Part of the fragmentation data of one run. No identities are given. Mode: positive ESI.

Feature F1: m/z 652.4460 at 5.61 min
dominant (>30%) | 652.443
intermediate (10-30%) | 102.129, 635.360
minor (<10%) | 100.115, 101.109, 495.275, 617.539, 635.379

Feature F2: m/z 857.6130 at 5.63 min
dominant (>30%) | 756.553, 857.608
intermediate (10-30%) | 184.074
minor (<10%) | 74.098

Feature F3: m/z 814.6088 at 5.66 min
dominant (>30%) | 756.551
intermediate (10-30%) | 184.073, 814.599

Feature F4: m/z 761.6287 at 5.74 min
dominant (>30%) | 703.574
intermediate (10-30%) | 184.073, 761.623

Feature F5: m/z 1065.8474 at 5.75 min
dominant (>30%) | 703.572, 725.555, 1065.842
intermediate (10-30%) | 184.073, 666.479
minor (<10%) | 542.488, 704.576, 726.557

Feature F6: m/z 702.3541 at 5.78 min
dominant (>30%) | 184.074
intermediate (10-30%) | 371.102, 685.533, 685.573
minor (<10%) | 177.112, 185.078, 186.919, 282.281, 308.293, 355.060

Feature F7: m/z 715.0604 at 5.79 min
dominant (>30%) | 184.073, 542.488, 666.484, 667.486, 703.576, 704.579, 715.062
intermediate (10-30%) | 543.494
minor (<10%) | 185.077, 502.495, 705.586

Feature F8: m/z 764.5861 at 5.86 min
dominant (>30%) | 706.537
intermediate (10-30%) | 184.073

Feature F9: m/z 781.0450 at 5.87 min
dominant (>30%) | 184.072
intermediate (10-30%) | 756.552, 757.558, 778.527, 779.534
minor (<10%) | 125.000, 185.079, 745.470, 757.524, 781.044

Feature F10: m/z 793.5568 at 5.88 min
dominant (>30%) | 184.074, 706.539, 782.566, 793.556
intermediate (10-30%) | 621.480, 745.474
minor (<10%) | 185.077, 652.553, 745.500, 757.565, 778.541, 779.520, 779.573, 784.583

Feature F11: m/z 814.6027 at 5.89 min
dominant (>30%) | 756.552
intermediate (10-30%) | 184.073, 814.593

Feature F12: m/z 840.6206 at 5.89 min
dominant (>30%) | 782.568
intermediate (10-30%) | 184.074, 840.615

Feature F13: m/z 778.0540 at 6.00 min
dominant (>30%) | 727.574, 732.557, 778.052
intermediate (10-30%) | 184.072, 645.489, 668.493, 769.475
minor (<10%) | 544.504, 595.473, 627.523, 726.566, 733.543, 733.570

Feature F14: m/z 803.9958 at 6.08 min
dominant (>30%) | 184.074, 621.486, 745.478, 782.570, 783.572, 784.576
intermediate (10-30%) | 185.076
minor (<10%) | 599.509

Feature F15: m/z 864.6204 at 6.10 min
dominant (>30%) | 806.570
intermediate (10-30%) | 184.074, 864.623

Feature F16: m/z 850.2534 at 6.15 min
dominant (>30%) | 355.068, 850.246
intermediate (10-30%) | 341.021, 371.102, 429.087, 445.121, 815.218
minor (<10%) | 184.076, 223.064, 266.997, 281.050, 297.067, 389.107, 429.108, 503.104, 519.122, 577.124, 790.570

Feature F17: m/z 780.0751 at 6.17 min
dominant (>30%) | 184.073, 721.474, 758.565, 759.570, 760.576
intermediate (10-30%) | 597.488
minor (<10%) | 185.077, 575.500

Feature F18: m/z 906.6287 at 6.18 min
dominant (>30%) | 629.546
intermediate (10-30%) | 782.563, 889.581

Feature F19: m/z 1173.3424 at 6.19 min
dominant (>30%) | 758.564, 759.579, 780.544, 782.567, 830.563, 1173.330
intermediate (10-30%) | 184.074, 781.522, 781.549, 781.577, 783.568, 804.551, 805.554, 808.577
minor (<10%) | 784.580, 806.551, 808.609, 831.564

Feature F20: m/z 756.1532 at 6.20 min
dominant (>30%) | 184.073
minor (<10%) | 185.080

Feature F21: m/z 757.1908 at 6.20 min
dominant (>30%) | 184.072
intermediate (10-30%) | 185.077
minor (<10%) | 125.000, 186.077, 754.523, 754.572

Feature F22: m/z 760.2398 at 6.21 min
dominant (>30%) | 184.073, 185.077
intermediate (10-30%) | 186.078
minor (<10%) | 125.000, 758.148

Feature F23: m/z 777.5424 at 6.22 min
dominant (>30%) | 777.542
intermediate (10-30%) | 478.331, 502.331
minor (<10%) | 184.071, 443.261, 479.330, 503.331, 575.507, 592.534, 637.425, 649.425, 649.938, 664.271, 737.428, 737.450, 758.571, 759.575, 760.566

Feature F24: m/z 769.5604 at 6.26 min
dominant (>30%) | 184.073, 758.565
intermediate (10-30%) | 185.076, 721.477
minor (<10%) | 580.538, 597.485, 759.574

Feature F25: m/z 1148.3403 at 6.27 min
dominant (>30%) | 758.566, 780.549, 1148.335
intermediate (10-30%) | 184.073, 746.562, 784.570, 785.598
minor (<10%) | 704.582, 721.461, 746.585, 747.577, 753.576, 759.598, 781.535, 784.592, 806.560, 808.574

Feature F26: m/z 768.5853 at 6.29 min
dominant (>30%) | 579.534, 768.585
intermediate (10-30%) | 184.074
minor (<10%) | 751.548

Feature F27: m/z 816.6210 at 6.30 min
dominant (>30%) | 758.568
intermediate (10-30%) | 184.073
minor (<10%) | 808.586

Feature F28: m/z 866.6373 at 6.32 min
dominant (>30%) | 808.582
intermediate (10-30%) | 184.073, 866.636
minor (<10%) | 606.550

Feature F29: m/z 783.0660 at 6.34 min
dominant (>30%) | 184.074
minor (<10%) | 185.077, 758.569, 780.549, 781.557, 783.069

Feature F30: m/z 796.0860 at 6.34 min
dominant (>30%) | 184.074, 784.582, 785.587
intermediate (10-30%) | 747.499, 748.497, 790.571
minor (<10%) | 623.501, 624.505, 786.601

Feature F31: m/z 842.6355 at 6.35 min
dominant (>30%) | 784.584
intermediate (10-30%) | 184.074, 842.634

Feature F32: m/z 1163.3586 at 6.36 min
dominant (>30%) | 784.581
intermediate (10-30%) | 184.074, 758.559, 758.579, 785.584
minor (<10%) | 759.572, 786.600

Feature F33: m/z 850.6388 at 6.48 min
dominant (>30%) | 792.586
intermediate (10-30%) | 184.073, 767.572

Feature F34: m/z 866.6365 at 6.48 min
dominant (>30%) | 808.582
intermediate (10-30%) | 184.074, 766.574

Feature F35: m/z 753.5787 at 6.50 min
dominant (>30%) | 753.587
intermediate (10-30%) | 570.522, 694.512
minor (<10%) | 580.539, 742.570

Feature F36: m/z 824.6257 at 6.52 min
dominant (>30%) | 184.073, 766.575
minor (<10%) | 185.075

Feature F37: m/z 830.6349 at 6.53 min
dominant (>30%) | 772.584
intermediate (10-30%) | 184.073, 743.580
minor (<10%) | 647.499, 771.487

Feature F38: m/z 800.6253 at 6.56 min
dominant (>30%) | 184.073, 742.573
minor (<10%) | 185.077, 768.586, 790.571

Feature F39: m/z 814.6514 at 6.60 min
dominant (>30%) | 184.074, 758.571
minor (<10%) | 629.544

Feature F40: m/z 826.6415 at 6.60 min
dominant (>30%) | 768.590, 826.636
intermediate (10-30%) | 184.073
minor (<10%) | 724.530, 725.530, 766.602, 794.601

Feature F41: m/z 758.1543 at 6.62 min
dominant (>30%) | 184.074
minor (<10%) | 185.077

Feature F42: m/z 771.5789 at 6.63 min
dominant (>30%) | 184.073, 760.582
intermediate (10-30%) | 185.076
minor (<10%) | 599.501, 723.492, 761.586

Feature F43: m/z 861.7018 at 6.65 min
dominant (>30%) | 760.580
intermediate (10-30%) | 184.073, 761.587
minor (<10%) | 844.540

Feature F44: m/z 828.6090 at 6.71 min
dominant (>30%) | 828.610
intermediate (10-30%) | 184.073, 770.602
minor (<10%) | 769.509

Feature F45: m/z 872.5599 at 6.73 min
dominant (>30%) | 184.074, 689.453, 786.589, 790.589, 813.483, 814.621
intermediate (10-30%) | 219.174, 289.254, 290.259, 546.355, 731.497, 771.578, 785.575, 785.609, 790.562, 812.507, 813.611, 835.578

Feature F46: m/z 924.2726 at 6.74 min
dominant (>30%) | 355.068, 924.265
intermediate (10-30%) | 281.048, 371.101, 429.089, 445.125, 889.226
minor (<10%) | 223.060, 266.994, 341.014, 415.032, 503.116, 519.146, 527.315, 810.600, 836.604, 837.633, 864.540

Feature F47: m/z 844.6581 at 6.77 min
dominant (>30%) | 786.598
intermediate (10-30%) | 184.073

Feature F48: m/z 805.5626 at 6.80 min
dominant (>30%) | 805.572
intermediate (10-30%) | 502.330, 506.359
minor (<10%) | 184.074, 185.074, 504.309, 504.342, 603.533, 620.563, 622.550, 663.436, 665.459, 718.567, 746.520, 765.472, 786.598, 787.601, 787.648

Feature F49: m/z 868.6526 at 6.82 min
dominant (>30%) | 810.597, 868.640
intermediate (10-30%) | 184.074

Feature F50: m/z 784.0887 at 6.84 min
dominant (>30%) | 184.074
minor (<10%) | 124.999, 185.078

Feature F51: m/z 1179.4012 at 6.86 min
dominant (>30%) | 786.599
intermediate (10-30%) | 787.605
minor (<10%) | 184.073, 808.589, 1179.401

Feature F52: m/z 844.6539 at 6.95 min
dominant (>30%) | 786.600
intermediate (10-30%) | 184.073

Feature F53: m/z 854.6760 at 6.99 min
dominant (>30%) | 796.620
intermediate (10-30%) | 184.073

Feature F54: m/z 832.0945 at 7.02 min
dominant (>30%) | 832.092
intermediate (10-30%) | 528.342
minor (<10%) | 184.073, 506.369, 507.356, 529.342, 629.544, 648.587, 649.518, 689.452, 689.938, 689.957, 691.268, 773.522, 773.615, 792.487, 812.563, 812.615

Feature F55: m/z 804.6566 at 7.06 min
dominant (>30%) | 746.602
intermediate (10-30%) | 184.073, 804.653

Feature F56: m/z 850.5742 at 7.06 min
dominant (>30%) | 763.603, 850.576
intermediate (10-30%) | 184.074, 762.602, 794.606
minor (<10%) | 790.511, 791.495

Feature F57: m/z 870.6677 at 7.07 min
dominant (>30%) | 812.616
intermediate (10-30%) | 184.074

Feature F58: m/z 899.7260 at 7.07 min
dominant (>30%) | 812.615
intermediate (10-30%) | 184.073
minor (<10%) | 817.588

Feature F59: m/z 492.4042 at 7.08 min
dominant (>30%) | 102.129, 419.241, 475.290
intermediate (10-30%) | 307.107, 363.174, 492.409
minor (<10%) | 149.020, 251.052, 363.154, 363.165

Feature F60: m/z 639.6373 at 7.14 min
dominant (>30%) | 88.114, 639.640
intermediate (10-30%) | 534.529
minor (<10%) | 264.270, 516.511, 552.536, 622.308

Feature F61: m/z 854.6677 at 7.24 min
dominant (>30%) | 796.619, 854.662
intermediate (10-30%) | 184.073, 753.558

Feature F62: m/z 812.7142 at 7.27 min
dominant (>30%) | 184.073, 185.075
intermediate (10-30%) | 794.659
minor (<10%) | 125.000, 810.072

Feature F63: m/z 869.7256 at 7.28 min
dominant (>30%) | 811.666
intermediate (10-30%) | 184.072, 813.617

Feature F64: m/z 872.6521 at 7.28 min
dominant (>30%) | 814.629, 872.652
intermediate (10-30%) | 184.073
minor (<10%) | 219.173, 439.267, 785.653, 789.618, 813.564, 855.604

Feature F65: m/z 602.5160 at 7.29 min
dominant (>30%) | 88.114, 602.514
minor (<10%) | 262.257, 537.234, 584.563

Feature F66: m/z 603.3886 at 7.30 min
dominant (>30%) | 88.114, 271.203
intermediate (10-30%) | 89.113, 279.128

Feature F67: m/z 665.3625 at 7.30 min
dominant (>30%) | 567.262, 605.317, 623.324
intermediate (10-30%) | 215.142, 271.204, 279.114, 549.252
minor (<10%) | 159.080, 177.088, 223.049, 241.057, 297.125, 335.184, 353.188, 361.100, 437.135, 493.203, 630.549

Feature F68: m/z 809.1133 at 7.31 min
dominant (>30%) | 184.073, 626.593, 749.556, 750.575, 784.584, 809.102
intermediate (10-30%) | 146.981, 580.544, 624.570, 625.571, 650.567, 725.568, 774.566, 780.580, 781.601, 781.629, 783.631, 784.662

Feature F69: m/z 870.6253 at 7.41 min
dominant (>30%) | 870.635
intermediate (10-30%) | 811.561, 812.623
minor (<10%) | 184.073, 665.595, 687.566

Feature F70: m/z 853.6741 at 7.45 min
dominant (>30%) | 853.668
intermediate (10-30%) | 794.597
minor (<10%) | 184.073, 610.593, 628.579, 628.605, 670.610, 736.565, 766.583, 790.633, 790.665, 793.527, 794.514, 795.627, 797.620, 808.665, 817.529, 835.676

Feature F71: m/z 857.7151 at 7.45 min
dominant (>30%) | 799.660
intermediate (10-30%) | 184.074
minor (<10%) | 797.636

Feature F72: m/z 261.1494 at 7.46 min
dominant (>30%) | 98.978, 99.980, 141.040, 159.026, 160.037, 201.005, 201.056
intermediate (10-30%) | 140.005, 140.983, 141.006, 141.049, 201.101, 244.119, 261.153
minor (<10%) | 71.959, 99.011, 159.039, 200.064

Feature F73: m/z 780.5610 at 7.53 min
dominant (>30%) | 361.274, 389.306, 392.292, 639.570, 724.526
intermediate (10-30%) | 364.260, 583.507, 597.481, 721.480
minor (<10%) | 184.072, 363.290, 484.279, 512.304, 721.450, 721.507

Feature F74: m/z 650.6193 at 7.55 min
dominant (>30%) | 632.636, 650.620
intermediate (10-30%) | 59.063, 563.394
minor (<10%) | 88.115, 100.116, 266.263, 348.342, 562.415, 563.409, 615.599, 633.577, 633.616

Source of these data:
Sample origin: Homo sapiens
Study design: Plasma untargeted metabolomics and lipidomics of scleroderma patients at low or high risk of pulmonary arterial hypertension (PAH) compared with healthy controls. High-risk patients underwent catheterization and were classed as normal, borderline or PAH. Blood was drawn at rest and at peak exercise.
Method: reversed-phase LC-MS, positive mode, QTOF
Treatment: peak exercise
Material: plasma
Clinical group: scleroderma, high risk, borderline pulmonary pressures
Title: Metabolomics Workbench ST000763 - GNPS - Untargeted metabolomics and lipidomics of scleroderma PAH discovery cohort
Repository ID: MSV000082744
